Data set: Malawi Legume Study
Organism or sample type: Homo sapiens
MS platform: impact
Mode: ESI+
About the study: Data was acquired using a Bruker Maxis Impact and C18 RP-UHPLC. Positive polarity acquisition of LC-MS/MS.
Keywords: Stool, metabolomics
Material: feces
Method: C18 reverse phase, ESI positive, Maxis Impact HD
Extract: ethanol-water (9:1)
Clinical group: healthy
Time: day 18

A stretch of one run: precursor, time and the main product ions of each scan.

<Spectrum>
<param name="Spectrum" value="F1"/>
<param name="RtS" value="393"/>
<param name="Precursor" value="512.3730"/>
<MZ>348.243 510.353 348.744 311.191 184.073 329.200 349.247 142.025 293.176 512.377 230.137 312.194 104.107 369.253 112.029 125.000 149.011 369.359 258.112 341.301 327.299 81.072 313.735 330.195 433.379 185.076 367.213 223.048</MZ>
<rel>100 23 22 20 15 15 14 10 9 8 6 5 5 4 4 4 4 3 3 3 3 3 2 2 2 2 2 2</rel>
</Spectrum>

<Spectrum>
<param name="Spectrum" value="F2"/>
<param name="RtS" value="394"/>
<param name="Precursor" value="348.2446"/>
<MZ>348.242 311.186 112.027 329.194 293.180 130.994 95.084 237.218 304.272 149.011 223.045 311.256 230.135 157.020 180.097 326.200 82.076 330.735 332.988 106.038 195.097 228.966 327.193 83.083 313.192 309.180 312.251 137.009</MZ>
<rel>100 48 22 18 13 11 10 10 10 8 8 8 7 7 7 6 6 6 6 6 6 6 6 6 6 5 5 5</rel>
</Spectrum>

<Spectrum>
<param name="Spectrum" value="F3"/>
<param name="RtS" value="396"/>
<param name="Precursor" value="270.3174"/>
<MZ>270.319 85.030 100.123 185.103 248.235 172.071 88.042 244.099 105.069 211.100 251.201 163.115</MZ>
<rel>100 11 8 8 7 7 6 6 5 5 5 4</rel>
</Spectrum>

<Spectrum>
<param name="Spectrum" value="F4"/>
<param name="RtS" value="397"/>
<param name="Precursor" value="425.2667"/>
<MZ>425.267 85.028 423.271 422.762 423.363 149.012 373.220 355.216 217.015 385.754 235.211 201.138 143.113 383.221 272.328 337.206 122.028 423.210 206.112 398.265 422.265</MZ>
<rel>100 2 1 1 1 1 1 1 1 1 1 1 1 1 1 1 1 1 1 1 1</rel>
</Spectrum>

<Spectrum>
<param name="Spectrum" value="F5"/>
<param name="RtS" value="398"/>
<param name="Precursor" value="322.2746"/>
<MZ>322.270 105.068 305.169 168.988 284.064 192.960 241.099</MZ>
<rel>100 6 4 3 3 3 3</rel>
</Spectrum>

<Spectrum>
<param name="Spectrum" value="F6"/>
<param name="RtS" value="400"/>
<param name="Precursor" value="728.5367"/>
<MZ>377.267 374.259 374.760 378.272 551.399 551.896 243.143 375.262 337.206 206.127 552.399 319.194 338.211</MZ>
<rel>100 46 26 18 16 13 8 7 6 5 4 3 2</rel>
</Spectrum>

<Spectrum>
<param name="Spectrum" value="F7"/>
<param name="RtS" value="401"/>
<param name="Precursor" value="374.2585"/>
<MZ>374.258 337.207 131.004 167.026 149.005 263.238 197.121 89.058 339.205 243.146 112.022 152.969 112.008 274.121 175.152 361.188 105.067 181.106 295.229 163.145 193.876 210.115 265.152 209.124 331.267 372.220 246.242 248.138</MZ>
<rel>100 25 19 19 9 8 7 7 7 7 5 5 5 5 5 5 4 4 4 4 4 4 4 4 4 4 4 4</rel>
</Spectrum>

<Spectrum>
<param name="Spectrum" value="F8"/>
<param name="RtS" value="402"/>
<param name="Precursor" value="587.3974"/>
<MZ>398.260 398.761 209.119 399.256 149.012 181.104 361.209 343.194 411.264 400.257 299.140 276.808 344.199 361.270 275.300 301.142 163.151 399.764 436.200 105.078 396.681 396.240 341.303 395.249 543.353 253.749 270.322 229.105</MZ>
<rel>100 64 41 14 11 10 10 9 8 7 6 6 6 6 5 5 5 5 5 5 4 4 4 4 4 4 4 4</rel>
</Spectrum>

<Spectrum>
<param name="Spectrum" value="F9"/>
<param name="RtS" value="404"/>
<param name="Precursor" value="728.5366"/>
<MZ>377.267 374.259 374.761 551.396 378.269 551.899 337.206 375.261 552.402 319.195 131.001</MZ>
<rel>100 42 18 17 16 12 10 5 5 3 2</rel>
</Spectrum>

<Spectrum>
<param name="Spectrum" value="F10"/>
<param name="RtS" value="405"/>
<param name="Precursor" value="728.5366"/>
<MZ>377.267 374.259 374.760 551.397 378.270 551.900 337.206 375.262 552.401 319.194 197.120 243.142</MZ>
<rel>100 42 20 17 16 13 10 5 5 3 2 2</rel>
</Spectrum>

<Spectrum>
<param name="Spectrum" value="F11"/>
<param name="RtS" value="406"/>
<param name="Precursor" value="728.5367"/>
<MZ>377.267 374.259 374.760 378.270 551.397 551.900 337.206 552.401 375.263 319.195 197.120</MZ>
<rel>100 32 16 15 14 10 8 5 4 2 2</rel>
</Spectrum>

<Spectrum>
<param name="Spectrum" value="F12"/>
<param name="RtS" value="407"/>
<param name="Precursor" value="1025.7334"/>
<MZ>671.456 335.190 317.179 337.207 672.460 336.195 393.233 673.462 338.211 318.182 319.195 672.372 339.196 205.092 1002.513 341.195 358.214 512.064 672.319 355.217 671.276 674.465 1023.592 244.107 777.937 671.320 217.077 336.136</MZ>
<rel>100 91 65 60 38 22 21 18 14 13 11 5 4 4 3 3 3 3 3 3 3 3 3 3 3 3 2 2</rel>
</Spectrum>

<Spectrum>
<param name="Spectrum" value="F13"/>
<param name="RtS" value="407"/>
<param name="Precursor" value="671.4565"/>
<MZ>335.190 317.179 337.203 671.456 338.206 336.192 319.195 355.218 393.239 377.264 318.177 321.246 323.190 322.239 557.261 119.084 239.095 497.272 208.062 333.175 333.152 478.181 261.141 353.196 471.760 483.395 171.032 200.070</MZ>
<rel>100 93 59 55 27 22 16 14 13 12 11 10 9 5 5 5 5 5 4 4 4 4 4 4 4 4 4 4</rel>
</Spectrum>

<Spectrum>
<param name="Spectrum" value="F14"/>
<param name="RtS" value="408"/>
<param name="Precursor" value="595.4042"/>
<MZ>335.190 317.179 318.182 336.194 458.807 358.207 319.182 592.356 593.379 595.401 318.127 321.172 189.044</MZ>
<rel>100 94 21 19 5 4 4 4 2 2 2 2 2</rel>
</Spectrum>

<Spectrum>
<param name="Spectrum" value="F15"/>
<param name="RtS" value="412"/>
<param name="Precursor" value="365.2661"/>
<MZ>365.265 319.152 363.291 303.178 342.177 335.195 343.205 197.064 158.995 179.057 131.003 323.151 363.348 112.022 171.977 233.228 273.126 213.057 291.987 299.132 302.145 137.132 178.170 247.083 312.338 339.168 342.709 343.137</MZ>
<rel>100 15 13 7 6 6 6 5 4 4 4 4 4 4 4 4 4 3 3 3 3 3 3 3 3 3 3 3</rel>
</Spectrum>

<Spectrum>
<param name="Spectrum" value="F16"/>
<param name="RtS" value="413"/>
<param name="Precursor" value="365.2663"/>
<MZ>365.268 342.169 172.951 363.285 177.131 229.061 320.164 323.261 339.188 121.105 318.185 247.211 86.093 195.063 278.960 319.157 344.156 321.119</MZ>
<rel>100 13 11 10 8 7 7 7 6 6 6 6 5 5 5 5 5 4</rel>
</Spectrum>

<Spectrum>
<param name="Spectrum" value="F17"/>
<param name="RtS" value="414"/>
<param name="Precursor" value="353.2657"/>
<MZ>353.267 351.286 331.307 338.275 303.180 285.174 295.278 221.174 81.071 165.162 318.141 245.226 335.072 309.309 75.025 293.285 216.930 226.105 226.956 303.132 321.366 200.214 139.107 296.106 313.172 351.182 351.251 130.997</MZ>
<rel>100 17 16 11 10 10 9 9 8 8 7 7 7 7 6 6 6 6 6 6 6 6 5 5 5 5 5 5</rel>
</Spectrum>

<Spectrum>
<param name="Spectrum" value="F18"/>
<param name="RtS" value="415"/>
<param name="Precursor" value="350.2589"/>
<MZ>350.258 112.028 223.049 331.215 231.144 131.001 313.206 149.012 332.218 314.211 233.143 306.997 331.172 113.015 311.373 117.051 167.020 232.142 113.028 95.085 231.101 241.060 84.015 338.201 341.248 93.021 313.282 312.261</MZ>
<rel>100 33 25 23 23 14 13 8 5 4 4 3 3 2 2 2 2 2 2 2 2 2 2 2 2 2 2 2</rel>
</Spectrum>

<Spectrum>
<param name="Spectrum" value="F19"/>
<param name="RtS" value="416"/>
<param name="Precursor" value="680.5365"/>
<MZ>353.267 354.270 350.259 515.397 350.761 515.899 231.144</MZ>
<rel>100 14 13 7 5 5 5</rel>
</Spectrum>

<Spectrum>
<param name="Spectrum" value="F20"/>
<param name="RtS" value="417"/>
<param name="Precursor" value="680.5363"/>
<MZ>353.266 354.270 350.259 515.398 515.900 350.760 231.144</MZ>
<rel>100 14 12 7 5 5 4</rel>
</Spectrum>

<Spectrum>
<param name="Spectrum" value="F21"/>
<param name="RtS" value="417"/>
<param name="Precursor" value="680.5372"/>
<MZ>353.267 354.269 350.258 350.760 515.398 231.144 515.900</MZ>
<rel>100 15 11 6 5 5 3</rel>
</Spectrum>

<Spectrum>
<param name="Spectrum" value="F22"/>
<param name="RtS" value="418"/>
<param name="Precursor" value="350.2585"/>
<MZ>350.258 231.142 112.029 223.047 313.207 331.213 149.013 131.000 81.068 95.085 327.167 295.206 121.031 83.083 313.284 332.217 348.317 315.296 138.134 167.024 222.147 273.100 123.121 322.244 86.102 112.988 230.991 178.881</MZ>
<rel>100 53 22 15 15 11 9 8 7 6 5 4 4 3 3 3 3 3 2 2 2 2 2 2 2 2 2 2</rel>
</Spectrum>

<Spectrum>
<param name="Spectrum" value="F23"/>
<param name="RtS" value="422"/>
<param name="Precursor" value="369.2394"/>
<MZ>350.259 331.216 350.759 351.260 223.049 131.002 112.028 149.011 313.209 332.219 121.033 231.147 359.257 349.229 167.024 137.132 232.156 113.043 350.866 112.990 194.124</MZ>
<rel>100 28 23 14 12 8 7 7 7 5 5 4 3 3 3 3 3 3 2 2 2</rel>
</Spectrum>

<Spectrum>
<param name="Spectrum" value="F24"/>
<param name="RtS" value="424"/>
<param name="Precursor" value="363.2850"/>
<MZ>363.285 231.146 131.001 240.146 324.346 331.224 339.212 361.277 169.008 221.228 154.082 141.167 137.132 331.154 336.899 112.026 223.042 229.073 313.289 321.206 361.131 121.098 149.009 340.220 85.100 332.218 357.233 125.133</MZ>
<rel>100 40 15 10 9 9 9 8 8 8 7 7 6 6 6 5 5 5 5 5 5 5 5 5 4 4 4 4</rel>
</Spectrum>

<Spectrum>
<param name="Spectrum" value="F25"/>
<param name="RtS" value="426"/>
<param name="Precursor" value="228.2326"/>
<MZ>228.233 84.079 83.093 169.979 212.123 166.986 151.020 151.149</MZ>
<rel>100 12 4 4 4 3 3 3</rel>
</Spectrum>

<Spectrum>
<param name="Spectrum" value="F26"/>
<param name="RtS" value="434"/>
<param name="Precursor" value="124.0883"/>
<MZ>124.087 116.285</MZ>
<rel>100 5</rel>
</Spectrum>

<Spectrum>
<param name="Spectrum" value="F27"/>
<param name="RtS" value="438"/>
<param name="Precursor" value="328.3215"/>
<MZ>328.317 311.300 267.268 95.086 311.268 85.099 310.311 99.072 200.155 280.234 82.944 268.275 94.072 306.886 188.144 221.103 312.297 135.117 193.097 311.223 326.303 203.002 295.187 326.191 263.241 309.283</MZ>
<rel>100 10 9 8 7 7 6 6 6 6 6 5 5 5 4 4 4 4 3 3 3 3 3 3 3 3</rel>
</Spectrum>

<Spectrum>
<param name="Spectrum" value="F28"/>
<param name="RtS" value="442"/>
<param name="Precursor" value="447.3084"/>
<MZ>447.305 445.236 145.107 233.084 168.095 80.018 389.172 122.022 159.083 261.175 125.063 173.096 223.148 114.057 194.003 85.104 266.201 275.186 445.134 147.105 212.072 189.089 303.093 117.069 159.111 327.241 95.085 404.262</MZ>
<rel>100 14 13 9 8 8 8 7 7 6 6 6 6 6 6 6 6 6 6 5 5 5 5 5 5 5 5 5</rel>
</Spectrum>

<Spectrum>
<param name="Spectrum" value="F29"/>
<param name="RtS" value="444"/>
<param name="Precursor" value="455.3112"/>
<MZ>455.311 398.276 193.158 355.309 185.002 195.099 282.272 308.269 140.070 160.019 430.268 336.345 453.355 111.078 313.272 340.304 393.794 453.315</MZ>
<rel>100 10 9 9 9 9 8 7 7 7 7 6 6 6 6 5 5 5</rel>
</Spectrum>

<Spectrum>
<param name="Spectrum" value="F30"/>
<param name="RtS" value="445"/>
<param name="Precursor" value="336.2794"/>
<MZ>336.277 93.054 205.145 263.234 196.140 164.158 219.079 279.130 100.991 123.116 164.875 177.166 83.085 137.129 149.014 135.122 255.836 328.313 131.002 167.021 300.226 81.070 334.699 103.072 219.035 288.874</MZ>
<rel>100 24 24 24 23 15 15 15 13 13 13 12 11 11 11 11 11 9 8 8 8 8 8 7 7 7</rel>
</Spectrum>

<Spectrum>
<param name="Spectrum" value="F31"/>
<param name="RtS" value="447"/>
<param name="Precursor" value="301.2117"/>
<MZ>301.211 258.253 240.238 259.253 276.260 257.251 241.242 83.087 123.116 85.102 285.332 97.062 118.092 107.072 84.083 206.191 86.100 111.072 126.134 246.234 98.103 113.134 225.105 275.250 299.258 95.084 138.138 110.105</MZ>
<rel>100 20 6 4 4 4 3 1 1 1 1 1 1 1 1 1 1 1 1 1 1 1 1 1 1 1 1 1</rel>
</Spectrum>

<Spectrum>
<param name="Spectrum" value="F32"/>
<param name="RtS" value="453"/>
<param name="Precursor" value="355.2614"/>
<MZ>355.262 353.265 331.305 131.087 123.122 129.072 94.036 314.320 95.086 107.089 335.317 79.020 147.114 287.152 99.061 109.103 263.301 265.252 310.298 165.087 353.158 107.055 96.975 269.153 159.110 338.218 203.182 263.227</MZ>
<rel>100 22 7 3 3 2 2 2 2 2 2 2 2 2 2 2 2 2 2 2 2 2 2 2 1 1 1 1</rel>
</Spectrum>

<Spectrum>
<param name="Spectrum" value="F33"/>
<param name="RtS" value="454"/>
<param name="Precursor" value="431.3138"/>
<MZ>431.313 120.080 166.087 167.091 103.055 166.059 308.745 273.150 373.104 149.054 250.837 343.209</MZ>
<rel>100 14 14 2 1 1 1 1 1 1 1 1</rel>
</Spectrum>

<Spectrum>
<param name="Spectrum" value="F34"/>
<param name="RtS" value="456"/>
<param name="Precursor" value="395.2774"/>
<MZ>395.277 393.296 327.230 132.101 86.095 271.249 353.279 202.799 134.983 354.278 175.077 352.322 121.065 352.277 287.985 81.066 361.178 85.026 393.190 263.242 353.232 237.101 393.226</MZ>
<rel>100 17 13 10 8 8 8 7 7 6 6 6 6 6 5 5 5 4 4 4 4 4 4</rel>
</Spectrum>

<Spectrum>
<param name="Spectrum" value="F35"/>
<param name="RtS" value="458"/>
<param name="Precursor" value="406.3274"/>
<MZ>406.332 349.265 244.088 360.326 83.050 213.016 196.959 211.044 275.025 316.127 363.237 404.279 233.162 321.211 339.221 357.221</MZ>
<rel>100 15 12 11 11 9 9 9 8 8 7 7 6 6 6 6</rel>
</Spectrum>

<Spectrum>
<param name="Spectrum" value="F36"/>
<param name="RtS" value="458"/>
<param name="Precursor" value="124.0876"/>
<MZ>124.085 115.964</MZ>
<rel>100 5</rel>
</Spectrum>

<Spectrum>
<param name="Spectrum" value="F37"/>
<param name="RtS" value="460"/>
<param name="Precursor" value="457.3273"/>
<MZ>457.329 455.281 441.403 95.088 286.152 244.076 455.363 455.134 109.101 168.979 162.112 131.117 188.995 282.281 186.946 299.190 313.093 363.122 166.089 226.059 399.264 455.244</MZ>
<rel>100 12 9 9 8 8 8 7 7 7 7 6 6 6 6 6 6 6 5 5 5 4</rel>
</Spectrum>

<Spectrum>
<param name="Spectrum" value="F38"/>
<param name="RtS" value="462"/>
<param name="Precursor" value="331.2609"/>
<MZ>331.261 329.156 310.914 75.039 83.083 262.894 112.114 84.081 165.112 234.003 240.250 293.174 100.127 156.072 283.970 170.025</MZ>
<rel>100 10 8 6 6 6 6 5 5 5 5 5 5 5 5 4</rel>
</Spectrum>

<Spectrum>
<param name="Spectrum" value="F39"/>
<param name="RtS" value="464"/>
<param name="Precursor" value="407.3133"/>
<MZ>407.313 130.089 189.007 165.166 200.956 185.017 366.183 173.015 235.021 237.096 363.204 367.165 217.013 369.257 135.088 166.988 277.139 405.281 184.070 346.142 111.119 165.025 364.838 272.956 149.013</MZ>
<rel>100 5 5 5 5 5 5 5 5 4 4 4 4 4 4 4 4 4 4 4 3 3 3 3 3</rel>
</Spectrum>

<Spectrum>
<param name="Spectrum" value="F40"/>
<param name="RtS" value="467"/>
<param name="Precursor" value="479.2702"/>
<MZ>479.264 372.667 152.083 207.091 464.315 330.260 140.068 341.316 341.860 463.344 182.965 319.161 417.070 136.080 341.285 476.282 169.912 295.215 437.768 120.080 121.098 339.282 462.107 476.368 287.913 344.876 174.971 362.177</MZ>
<rel>100 24 13 13 12 12 12 11 11 10 9 9 9 8 8 8 8 8 8 7 7 7 7 7 6 6 6 6</rel>
</Spectrum>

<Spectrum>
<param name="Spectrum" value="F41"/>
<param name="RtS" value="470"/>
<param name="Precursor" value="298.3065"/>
<MZ>256.265 80.949 271.221 169.197 97.100 200.199 108.083 177.167 261.262 184.890 79.053 215.926 281.020 87.080 91.050 257.262 144.103 175.147 107.086 160.110 176.158 275.253 169.100 280.269</MZ>
<rel>100 68 68 62 60 60 55 55 55 53 51 51 49 47 47 47 45 45 43 43 43 40 38 38</rel>
</Spectrum>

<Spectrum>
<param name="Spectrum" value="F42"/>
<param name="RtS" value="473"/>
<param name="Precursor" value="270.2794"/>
<MZ>270.280 179.897 113.093 184.890 123.120 225.187 77.033 142.123</MZ>
<rel>100 11 9 7 6 5 5 4</rel>
</Spectrum>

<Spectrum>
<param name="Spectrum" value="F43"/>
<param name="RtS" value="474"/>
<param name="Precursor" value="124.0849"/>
<MZ>124.087 107.059</MZ>
<rel>100 3</rel>
</Spectrum>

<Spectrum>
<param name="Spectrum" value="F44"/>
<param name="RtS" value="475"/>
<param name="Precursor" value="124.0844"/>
<MZ>124.086 116.969</MZ>
<rel>100 8</rel>
</Spectrum>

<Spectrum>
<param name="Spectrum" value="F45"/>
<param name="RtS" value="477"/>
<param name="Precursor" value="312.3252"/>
<MZ>310.321 270.273 184.862 270.242 88.075 133.067 149.060 123.056 123.114 184.189 113.133 204.866</MZ>
<rel>100 59 54 46 41 41 41 39 37 35 31 30</rel>
</Spectrum>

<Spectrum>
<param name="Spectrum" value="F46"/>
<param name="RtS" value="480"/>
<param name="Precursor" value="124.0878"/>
<MZ>124.086 116.970 83.060 115.964 89.878</MZ>
<rel>100 11 6 6 4</rel>
</Spectrum>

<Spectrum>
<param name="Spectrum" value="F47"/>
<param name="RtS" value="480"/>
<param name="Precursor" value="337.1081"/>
<MZ>337.107 293.145 138.104 304.199 335.215 124.044 186.216 219.875</MZ>
<rel>100 6 6 4 4 4 4 3</rel>
</Spectrum>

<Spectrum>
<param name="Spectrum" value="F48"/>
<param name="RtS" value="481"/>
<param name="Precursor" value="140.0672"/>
<MZ>140.068 114.093 99.095 98.095 116.970 96.078 115.963</MZ>
<rel>100 14 6 6 6 5 4</rel>
</Spectrum>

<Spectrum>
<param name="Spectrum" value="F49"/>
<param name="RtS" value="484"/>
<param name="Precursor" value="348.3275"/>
<MZ>348.326 110.060 75.027 242.848 295.193 247.134 320.847 302.796</MZ>
<rel>100 26 16 10 10 7 7 6</rel>
</Spectrum>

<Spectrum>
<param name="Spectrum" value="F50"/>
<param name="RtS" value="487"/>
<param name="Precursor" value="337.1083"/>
<MZ>298.312 299.317 316.333 318.149 319.295 177.855 140.068 213.268 111.015 216.129 221.082 335.311 258.856</MZ>
<rel>100 14 9 9 8 8 7 7 6 6 5 4 4</rel>
</Spectrum>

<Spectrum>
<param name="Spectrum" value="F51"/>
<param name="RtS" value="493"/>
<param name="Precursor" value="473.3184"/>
<MZ>361.193 473.322 249.066 305.133 417.254 362.200 363.204 418.258 250.069 306.137 147.117 307.131 471.351 199.086 110.028 121.100 77.112 155.027 224.153 471.268 87.059 128.910 419.251 336.921 267.082 173.039 207.177 409.322</MZ>
<rel>100 89 66 49 42 24 19 14 10 10 7 7 7 6 5 5 5 5 5 4 4 4 4 4 4 3 3 3</rel>
</Spectrum>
